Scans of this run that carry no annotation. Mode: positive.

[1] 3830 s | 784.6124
Weak	97.1001	121.0998	135.1148	311.2547	390.2733
Medium	95.0847	109.1000	294.3115	339.2846	392.2877	421.3605
Strong	184.0708	393.3315	395.3469

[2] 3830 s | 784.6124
Weak	184.0836	339.3889	418.3484	420.3113	421.4629	474.4584
Medium	364.2447	395.4417	725.5768
Strong	390.2888	392.2675	393.3194	446.4215	766.7500

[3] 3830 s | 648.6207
Weak	201.1456	264.1948	365.2640	396.0384	400.1061	479.2511	536.2646	546.6738
Medium	588.3237	592.5532	612.6513	618.8202	631.6293
Strong	630.7802

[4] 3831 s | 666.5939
Medium	178.1034	264.1881	326.0959	327.2552	424.3439	544.8605	609.7787	649.7640
Strong	311.3650	312.3868	426.2682	621.8613	623.3785	648.7590

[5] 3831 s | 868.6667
Weak	207.9487	464.2852	490.5548	563.6342	683.6040	685.6597	770.6680	808.6770	825.6450	850.6783
Medium	661.7706	781.5854	809.6742
Strong	183.9504

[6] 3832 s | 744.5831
Weak	184.8209	378.2983	480.3197	508.4897	538.7097	683.4489	701.5103	725.9186
Medium	504.4161	603.6027	684.5966	685.5828	726.7361
Strong	184.0275

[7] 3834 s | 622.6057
Medium	158.9332	279.8093	365.2792	433.3304	434.3169	509.1828	510.2961	562.3932	580.4356	590.4998	605.4359
Strong	336.3122	566.3852	604.6079

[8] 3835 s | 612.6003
Weak	265.1404	349.4187	356.8996	366.3532	595.8074
Strong	264.2091

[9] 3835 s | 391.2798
Weak	180.1543	247.2074	260.2120	278.1396	299.2881	303.2256	319.3454
Medium	167.0593	261.0667	293.2731	373.1929
Strong	148.9969	279.2061	294.3294

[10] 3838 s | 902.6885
Weak	493.3327	618.0258	719.8286	859.8325	870.9719	883.7871	885.7228
Medium	492.2860	592.4608	884.6201
Strong	183.9803	761.7196	842.5295	843.6221

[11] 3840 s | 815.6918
Weak	757.4980
Medium	185.0587	798.7736
Strong	184.0179

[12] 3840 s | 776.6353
Weak	392.2941	652.6768	758.7535
Medium	186.0550	635.6418
Strong	184.0225	185.0074	591.6359

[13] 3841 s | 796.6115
Weak	184.1855	264.2953	591.7562	613.7585	616.7638	655.7017	738.4133	753.8718
Medium	634.7696
Strong	737.5797

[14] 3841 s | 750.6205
Medium	387.4213	409.3167	578.1149	625.7557	731.8785
Strong	184.1189	345.3062	386.1285	464.3640	603.5209	626.7814	627.6296	676.5465	742.2045

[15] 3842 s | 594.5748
Medium	155.1807	170.1532	256.2406	267.3153	321.2535	327.3187	328.3321	348.2534	455.4943	505.3128	574.1686	576.4550	577.6139
Strong	310.3027

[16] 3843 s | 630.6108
Weak	612.5995	630.6100
Medium	252.2654
Strong	264.2652	282.2755

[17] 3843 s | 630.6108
Weak	366.3339	408.3594
Medium	282.2214	600.6343
Strong	264.2144	612.6262

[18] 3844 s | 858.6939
Medium	239.2391	543.5018	584.9730	625.5460	654.6879	660.5670	756.7802	798.2058	801.1133	849.9691
Strong	184.0616	815.4635	840.5837	841.8152

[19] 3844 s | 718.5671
Weak	493.2057	524.5392	657.7771	688.8716	700.6348
Medium	185.0512	379.4509	418.2666	457.3759	645.9509	655.4528	690.5321	699.8499
Strong	184.0569

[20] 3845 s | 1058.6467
Medium	428.0594	498.3556	846.5679	874.9275	969.0657	973.7100	996.8923	1002.7581	1014.8353	1021.8441	1031.6052	1040.7573
Strong	1020.6825	1022.7845

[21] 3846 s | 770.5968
Weak	264.0815	486.2184	565.5402	585.2336	647.7014	712.5583	752.6276
Strong	183.9898	711.5342

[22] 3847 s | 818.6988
Weak	124.9980	759.5224
Medium	186.0751
Strong	184.0708	185.0744

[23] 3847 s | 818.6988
Weak	187.0336	630.7134	635.7787	695.5485	760.8309	775.5605	788.8265	798.8734
Medium	185.9945	633.6659
Strong	184.0111	185.0596	759.6436	800.7402

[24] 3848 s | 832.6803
Weak	815.7341
Medium	185.1053	448.2807	496.3798	647.7721	689.9609	708.7887	709.8125	773.7362	774.6367
Strong	183.9736	691.6250	789.6146	814.7356

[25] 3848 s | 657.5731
Medium	95.0844	109.0999	121.0998	135.1151	145.0993	173.1303	187.1455	331.2587
Strong	201.1610	215.1766	295.2384	313.2487	387.2845	657.5718

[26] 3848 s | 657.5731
Weak	291.3305	601.6238
Medium	201.1285	215.1924	295.1999	331.3396	369.3192	565.6832	583.6418	638.8989
Strong	313.2411	387.3133	389.3243	639.6279

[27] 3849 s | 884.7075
Medium	184.0367	464.3401	488.2173	560.9014	617.5028	761.5822	797.6832	810.7102	824.6542	825.6134	838.3872	841.5475
Strong	866.6412	884.7124

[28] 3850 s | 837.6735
Weak	124.9982	615.6191	633.6359	778.5975
Medium	146.9799	654.6059
Strong	184.0709	655.6109	779.6021

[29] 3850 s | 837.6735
Weak	184.0695	655.7164	658.1407	660.7795	676.7423	780.7867
Medium	658.7643	778.7812
Strong	779.6625

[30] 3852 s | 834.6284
Medium	91.0532	95.0846	119.0842	129.0533	133.0992	185.0742	203.1767	269.2228	376.3884	747.4829
Strong	184.0709	361.2693	387.2846	474.3640

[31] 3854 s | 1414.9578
Strong	530.9994	608.3148	843.4208	875.4353	955.7152	980.1515	1061.9607	1111.7847	1147.8402	1300.7897	1355.7302	1356.5293	1385.9143	1397.6229

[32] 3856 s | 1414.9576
Strong	736.6143	811.1588	837.8184	1069.1024	1089.7588	1299.6492	1332.0876	1335.8057	1354.7443	1362.7562	1366.6824	1377.4929	1383.0867	1396.5688

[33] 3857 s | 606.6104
Weak	97.1002	109.0999	111.1157	121.0999	123.1154	135.1155
Medium	95.0845	284.2912
Strong	266.2807	340.3531	588.5994

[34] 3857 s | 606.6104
Weak	247.3069	248.1526	321.2349	340.4087	341.3781	514.7534	532.6200	550.2834	576.5670	589.5801
Medium	265.1610	267.2369
Strong	266.2776	588.5942

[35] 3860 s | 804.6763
Weak	511.5552	619.7378	621.6818	661.6921	664.6597	761.6544	786.8535
Medium	185.9932	662.8459	680.7346
Strong	183.9752	184.9969	663.6655

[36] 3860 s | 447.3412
Weak	95.9222	115.9005	126.1094	133.9156	220.1894	264.8861	324.9619	351.7609	358.3455	367.3423
Medium	184.0723
Strong	149.0214	349.3616

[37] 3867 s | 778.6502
Weak	124.9985	614.6148
Medium	146.9801	186.0754
Strong	184.0712	185.0747	654.6083

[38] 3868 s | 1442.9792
Strong	725.6833	727.2982	838.5085	849.3737	870.5198	895.6005	993.5571	1039.8866	1083.7434	1161.8425	1302.0503	1312.8208	1424.7009	1426.4235

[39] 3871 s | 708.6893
Weak	109.0997	266.2777	294.2724	372.1530	392.4528	632.6123	664.5554
Medium	186.0752	277.2131	495.2593	551.3201	607.3830
Strong	184.0708	185.0744

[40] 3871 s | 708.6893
Medium	483.1981	515.2472	563.3632	563.9669	667.5983	683.4745
Strong	452.3753	584.6781	585.6531	605.2672	689.7828	691.1818

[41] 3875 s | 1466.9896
Medium	870.5513
Strong	692.5757	718.7735	720.6934	721.7715	734.5145	746.6030	747.7092	748.6484	762.7627	774.7324	891.7798	1407.0492	1449.5204

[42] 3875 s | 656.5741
Medium	123.1155	155.1411	211.2032	239.2342	264.2649
Strong	95.0845	109.0999	127.1102	183.1719	383.3109	411.3418	439.3727	467.4033	495.4341

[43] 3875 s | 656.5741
Weak	264.2701	292.3151	370.3808	384.3436	468.7684	523.5867	564.4948	639.6825
Strong	383.3336	411.4211	439.4126	467.4497	495.4688	638.7098

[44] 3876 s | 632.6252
Weak	95.0846	97.1002	109.1001	111.1157	123.1155	267.2844	285.2946	349.3425	366.3691	615.6207
Medium	266.2812	284.2915	614.6161
Strong	632.6262

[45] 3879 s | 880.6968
Weak	593.5656	635.9166	642.0857	822.6377	862.5966
Medium	186.1170	697.6547	820.7306	837.7750	871.2533
Strong	184.0270	185.0489	739.6677	821.7683

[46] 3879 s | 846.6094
Strong	184.1172	562.3679	564.3853	565.5491	573.6727	581.1177	643.6565	648.6355	723.5760	787.6367	803.5249	818.4189	829.6267	837.8688

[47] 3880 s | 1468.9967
Strong	720.5827	721.7456	735.6074	748.7098	749.6591	762.6675	776.6667	877.5757	893.4987	895.3578	896.6418	1408.9471	1450.1067	1451.0933

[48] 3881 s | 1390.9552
Strong	517.5065	686.2819	718.2640	798.4155	837.5239	899.8992	901.1847	1051.8600	1124.7261	1182.2303	1249.8302	1314.0861	1341.8396	1373.3256

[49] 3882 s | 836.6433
Weak	184.0709	363.2847	364.2886	614.6151	632.6265
Medium	146.9799
Strong	654.6073	778.5989

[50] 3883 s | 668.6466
Medium	156.1234	269.2720	318.3670	327.2114	329.2702	374.2751	384.3844	651.5179
Strong	297.3404	311.3733	325.3785	412.3537	440.5193	650.6996

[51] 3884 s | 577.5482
Medium	96.0877	137.1310	151.1456	265.2512
Strong	93.0687	95.0845	97.1002	107.0844	109.1000	111.1156	121.0997	123.1155	135.1152	149.1305

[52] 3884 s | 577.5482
Medium	121.0906	321.1617	341.3188	454.0854	521.3318	542.1169	560.2537
Strong	151.0754	238.1255	239.2775	241.2980	519.2491	559.3947	570.1891

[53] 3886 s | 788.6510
Weak	185.9208	212.9507	310.1650	486.7151	505.5616	524.1309	525.8643	532.4680	552.5665	771.0280	773.9148	778.3107
Medium	665.7032
Strong	184.0665

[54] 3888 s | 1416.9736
Medium	851.5259	872.7291	901.5402	1137.5055	1362.4133
Strong	817.3379	825.3186	843.6006	853.5902	869.5492	871.5359	897.5529	1135.7969	1399.5366

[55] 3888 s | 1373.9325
Medium	427.3341	511.1989	655.8573	1049.8071	1122.2434	1220.0544	1313.9232	1320.8413
Strong	497.7139	769.5771	811.4380	1192.6034	1355.8621	1356.6927

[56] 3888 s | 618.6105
Weak	95.0845	121.0996	250.2500	278.2806	354.3687
Medium	252.2655	282.2756
Strong	264.2653

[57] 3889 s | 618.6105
Weak	247.2648	250.2666	278.3395	396.4007	601.6832
Medium	252.2042	282.2885	354.3567	588.6039
Strong	264.2046	600.6280

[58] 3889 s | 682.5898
Medium	95.0845	123.1155	183.1719	265.2493	409.3268	439.3730
Strong	109.1000	127.1103	383.3110	411.3419	437.3571	465.3882	493.4196	521.4495

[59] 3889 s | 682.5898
Medium	385.0365	442.3423
Strong	282.2513	325.3347	383.4474	403.1717	425.2235	521.5087	594.5080	608.7523	633.5799	636.6835	664.0062	664.6968

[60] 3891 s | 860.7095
Medium	506.3514	722.6963	779.5353
Strong	490.4124	520.4210	550.5509	570.0211	576.2477	760.7919	773.6521	801.7319	817.6288	842.7239	851.3215

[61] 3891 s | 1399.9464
Strong	550.4188	576.4986	601.5629	771.5096	797.4324	822.4757	824.4012	825.2872	826.4293	852.4200	878.6802	1258.6760	1356.9949	1369.7128

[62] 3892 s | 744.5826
Medium	201.1040	346.2719	455.8093	473.0638	575.4114	609.5551	651.8893	698.8541	741.5847
Strong	184.1833	684.6304	685.6041	686.8765	725.6207

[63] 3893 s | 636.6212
Medium	250.2641	309.3100	369.2802	415.2787	475.3533	537.4850	565.4033	576.3306	578.4264	583.8820	620.1621
Strong	581.3587	618.6447	619.2829

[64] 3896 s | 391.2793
Weak	80.9195	109.1218	193.0670	233.1052	235.0253	279.0493	315.1465	334.1591
Medium	195.2164	224.2012	293.3473	299.1887	372.4399
Strong	294.3580

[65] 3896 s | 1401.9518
Strong	429.4084	799.3411	890.4666	954.6425	1121.6130	1148.9921	1211.1727	1314.1625	1326.2537	1339.6134	1341.4747	1373.2510	1382.9945	1384.0948

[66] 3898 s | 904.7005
Medium	465.3917	520.3695	522.5896	523.4664	599.7537	722.7996	885.8708	886.8347
Strong	183.9608	593.9257	619.8525	721.6580	844.6266	845.7040

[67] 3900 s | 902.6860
Weak	353.3051	492.4337	494.4132	521.5652	761.8003	779.8279	859.7188	885.1216
Medium	464.4875	520.3971	883.7950
Strong	183.9819	842.6858	843.7206

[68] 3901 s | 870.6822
Weak	430.4380	541.9786	605.4171	606.6908	639.6068	782.8759	840.7914	853.6757	861.4935
Medium	590.5938	616.4287	851.7606	852.8245
Strong	184.0801

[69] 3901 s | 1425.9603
Medium	549.5934	822.5226	875.5878	877.3834	878.5415	1162.1556
Strong	575.6924	576.4618	824.5658	849.6001	850.5300	851.5037	852.5048	1407.3101

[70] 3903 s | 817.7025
Weak	347.2549	524.4709	634.6216	671.6094	758.6486	800.6885	802.3513
Medium	185.0663	799.8319
Strong	184.0440

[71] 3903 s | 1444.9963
Strong	601.4839	825.7253	826.5677	843.4989	844.4838	851.5615	852.5435	854.7181	869.4678	870.4432	872.5552	879.4823	880.3904	898.4956

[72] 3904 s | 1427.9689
Strong	737.3650	738.9015	851.3359	852.5165	853.4271	889.5007	1136.7555	1170.2036	1346.2805	1370.0884	1375.3391	1377.1813	1392.7887	1409.9198

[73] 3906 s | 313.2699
Weak	103.0741	111.1155	117.0894	137.1309	151.1456	173.1508	221.2232
Medium	97.1001	109.0999	123.1154	239.2337	257.2441
Strong	95.0844	313.2698

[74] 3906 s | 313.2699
Weak	69.0588	139.1138	201.1335	253.1577
Medium	83.0697	109.0937	123.1610	125.1404	137.0566	151.0826	165.0993	221.2118
Strong	239.1729	257.2280

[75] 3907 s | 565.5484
Strong	95.0845	97.1000	109.0999	123.1154	137.1305	239.2336	281.2916	282.2756	297.2751	299.3016	309.3224	310.3061	327.3318	565.5486

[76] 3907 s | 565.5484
Strong	139.1823	217.9775	221.2545	243.2083	245.1624	299.1765	335.1642	438.5307	481.2321	531.1681	548.0153	560.2621	563.2871

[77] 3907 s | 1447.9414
Weak	575.4958	599.4976
Medium	93.0688	95.0845	109.0999	121.0997	123.1154	135.1152	176.9900	195.0008	573.4824	601.5098
Strong	256.9554	274.9657

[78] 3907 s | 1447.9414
Weak	829.4869	848.6685	850.3374	855.5471	857.5328	874.6248
Medium	575.5422
Strong	573.5281	599.5292	601.5536	847.5197	849.5021	873.4866	875.5269

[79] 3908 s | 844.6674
Medium	564.8533	591.1185	593.2444	633.3110	663.4340	786.6167	789.5398	803.5573	810.9009	812.7159
Strong	184.0370	185.1170	377.3660	785.7521

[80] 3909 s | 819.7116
Weak	520.6608	591.5592	634.6993	678.8256	695.8123	721.6027	759.5688	790.7679	802.8901
Medium	186.0960	760.6956	801.7821
Strong	184.0191	185.0114

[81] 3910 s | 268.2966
Medium	141.9370	149.1848	172.0616	181.0540	192.1969	208.1770	223.0983	226.2574	232.9436
Strong	97.0104	170.0657	232.2013	250.2133	251.2840

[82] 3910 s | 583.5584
Medium	528.5400
Strong	149.1105	401.2889	513.0869	523.4171	562.1887	565.4952	567.4587

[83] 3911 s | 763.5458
Medium	289.1947	396.0323	511.5764	552.4758	578.5576	640.6519	643.4628
Strong	184.0380	185.0577	617.5833	639.6234	703.8486	745.7697	747.4274

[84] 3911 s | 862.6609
Weak	91.0532	93.0688	105.0685	109.0996	119.0841	131.0848	133.0992	135.1152
Medium	95.0847	121.0996	184.0708	376.3889
Strong	389.3002	474.3644

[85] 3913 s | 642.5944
Weak	584.5301
Medium	297.2991	298.3349	315.3327	316.3258	608.4018
Strong	264.3059	292.2644	313.2417	341.3365	369.3362	607.6028	624.6252	625.6133

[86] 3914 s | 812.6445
Weak	95.0845	97.1001	109.1001	605.5422
Medium	120.9646	367.3160	376.3899	421.3627	423.3782	449.3928	474.3643
Strong	184.0710	207.9955	339.2851

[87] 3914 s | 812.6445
Medium	390.0723	392.3115	480.6917	605.7234
Strong	184.0434	474.3535	488.3098	629.5251	631.8638	632.6576	650.7075	748.6879	753.7166	794.7203

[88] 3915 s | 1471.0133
Strong	851.5424	852.5426	853.4729	869.4297	870.5410	871.5619	872.5637	877.4410	879.5077	880.4961	895.4771	896.5137	897.5386	898.6436

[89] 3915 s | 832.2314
Weak	186.0666	221.0322	415.0168	577.0390	690.7153	815.0751
Medium	183.9993	185.0007	266.9366	281.0261	341.0391	429.1170	503.1247
Strong	355.0201

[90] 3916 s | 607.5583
Weak	125.1310	151.1461	165.1618	193.1920	239.2343	249.2547
Medium	97.1001	111.1156	123.1155	137.1308	267.2650
Strong	95.0845	109.1000	607.5574

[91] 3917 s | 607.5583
Weak	207.2406	550.8400
Medium	137.0724	151.0920	165.0757	179.1672	221.2075	295.2872	323.2577	495.3850
Strong	239.2053	249.3064	267.2150	551.4434

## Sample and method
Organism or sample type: Homo sapiens
Acquired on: LTQ Orbitrap Velos
Study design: Human Calu-3 lung cells were infected with pandemic H1N1 influenza virus (Cal04) or mock-infected, and lipids were profiled over a time course. Five biological replicates per condition and time point were collected.
Time: 24 h
Method: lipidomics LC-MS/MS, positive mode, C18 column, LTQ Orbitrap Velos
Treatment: pandemic H1N1 influenza virus (Cal04)
Strain: Calu-3
Extract: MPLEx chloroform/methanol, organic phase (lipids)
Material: cultured lung cells, lipid extract
Data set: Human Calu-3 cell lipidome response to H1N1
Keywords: omics, lipidomics, H7N9
Repository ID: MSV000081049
